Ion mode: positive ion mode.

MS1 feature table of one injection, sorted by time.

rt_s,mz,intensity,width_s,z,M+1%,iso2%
473,230.141,3.1e3,3,-,-,-
473,98.962,1.7e4,25,-,-,-
473,165.990,1.1e4,67,-,-,-
473,100.957,6.6e3,25,-,-,-
473,247.170,3.1e3,5,-,-,-
474,406.264,6.1e3,62,-,-,-
474,100.511,5.0e3,29,-,-,-
474,742.529,3.2e3,12,-,-,-
474,280.098,4.0e3,2,-,-,-
475,566.418,3.7e3,24,-,-,-
475,143.959,9.2e3,26,-,-,-
475,145.955,4.4e3,25,-,-,-
475,384.307,3.2e3,20,-,-,-
476,472.362,7.1e3,21,-,-,-
476,516.386,4.4e3,20,-,-,-
476,865.520,3.7e3,5,-,-,-
476,189.113,3.5e3,30,-,-,-
476,236.070,6.0e3,9,-,-,-
476,835.654,4.6e3,10,-,-,-
476,882.495,3.7e3,3,-,-,-
476,140.998,1.3e4,134,-,-,-
476,247.167,3.7e3,13,-,-,-
476,113.964,3.2e3,28,-,-,-
477,328.319,7.6e3,3,-,-,-
477,186.981,5.7e3,32,-,-,-
477,166.106,5.3e3,21,-,-,-
478,184.986,1.6e4,32,-,-,-
478,428.334,7.7e3,21,-,-,-
478,799.542,4.9e3,28,-,-,-
478,282.281,3.2e3,4,-,-,-
478,604.440,3.0e3,7,-,-,-
479,667.559,5.9e3,3,1,42,-
479,856.580,5.2e3,4,-,-,-
479,516.344,1.4e4,4,1,28,-
479,538.341,7.7e3,33,1,25,-
479,217.104,7.9e3,6,-,-,-
480,865.511,3.1e3,6,-,-,-
480,125.986,2.1e4,1,-,-,-
480,310.315,1.4e4,2,-,-,-
480,256.263,1.3e4,2,-,-,-
480,241.885,8.6e3,3,-,-,-
480,382.317,5.4e3,1,-,-,-
480,132.055,3.9e3,1,-,-,-
481,333.278,2.2e4,3,-,-,-
481,377.240,8.0e3,3,1,25,-
481,489.361,7.2e3,73,-,-,-
481,718.569,5.8e3,49,-,-,-
481,542.358,5.3e3,4,-,-,-
481,445.335,4.0e3,34,-,-,-
481,391.194,3.2e3,2,-,-,-
481,744.587,1.5e4,45,1,43,-
481,520.375,1.3e4,4,1,30,-
481,748.524,1.0e4,44,-,-,-
481,389.199,6.9e3,3,-,-,-
481,111.021,4.6e3,30,-,-,-
481,774.541,3.9e3,28,-,-,-
481,163.098,3.7e3,87,-,-,-
481,760.863,1.0e4,33,-,-,-
481,706.582,3.2e3,8,-,-,-
482,746.593,1.7e4,49,1,40,-
482,422.299,5.9e3,5,1,27,-
482,813.680,5.2e3,51,1,45,-
482,734.583,4.1e3,27,1,33,-
482,605.551,3.7e3,11,-,-,-
482,466.534,3.2e3,4,-,-,-
482,882.489,4.1e3,14,1,71,-
482,540.533,2.0e4,3,1,34,7
482,627.530,3.3e3,6,-,-,-
483,538.422,9.7e3,2,1,29,-
483,229.139,8.0e3,8,-,-,-
483,330.281,7.9e3,3,-,-,-
483,560.409,7.4e3,6,1,41,-
484,282.277,3.3e3,6,-,-,-
484,889.523,8.4e3,27,-,-,-
484,757.553,1.3e4,42,-,-,-
484,220.023,3.6e3,10,-,-,-
485,564.435,4.9e3,4,1,35,-
485,184.073,1.5e4,54,-,-,-
485,393.219,4.5e3,3,1,19,-
485,722.512,3.2e3,6,-,-,-
485,770.607,4.7e3,4,-,-,-
485,713.448,4.7e3,6,1,40,-
485,372.295,4.7e3,5,-,-,-
485,742.551,4.2e3,3,-,-,-
485,586.422,4.0e3,3,1,44,-
486,625.390,1.8e4,44,1,30,8
486,740.543,1.1e4,2,-,-,-
486,538.343,8.7e3,19,1,23,-
486,796.513,6.2e3,28,1,49,-
486,372.289,5.0e3,6,-,-,-
486,846.534,4.9e3,22,1,33,-
486,890.524,4.0e3,21,-,-,-
486,731.524,3.2e3,6,-,-,-
486,812.603,7.6e3,13,-,-,-
486,846.527,5.3e3,2,1,30,-
486,796.617,3.8e3,15,-,-,-
488,546.396,3.3e3,4,1,40,-
488,713.442,5.4e3,48,-,-,-
488,546.388,3.7e3,6,1,36,-
488,413.266,1.4e4,53,1,24,-
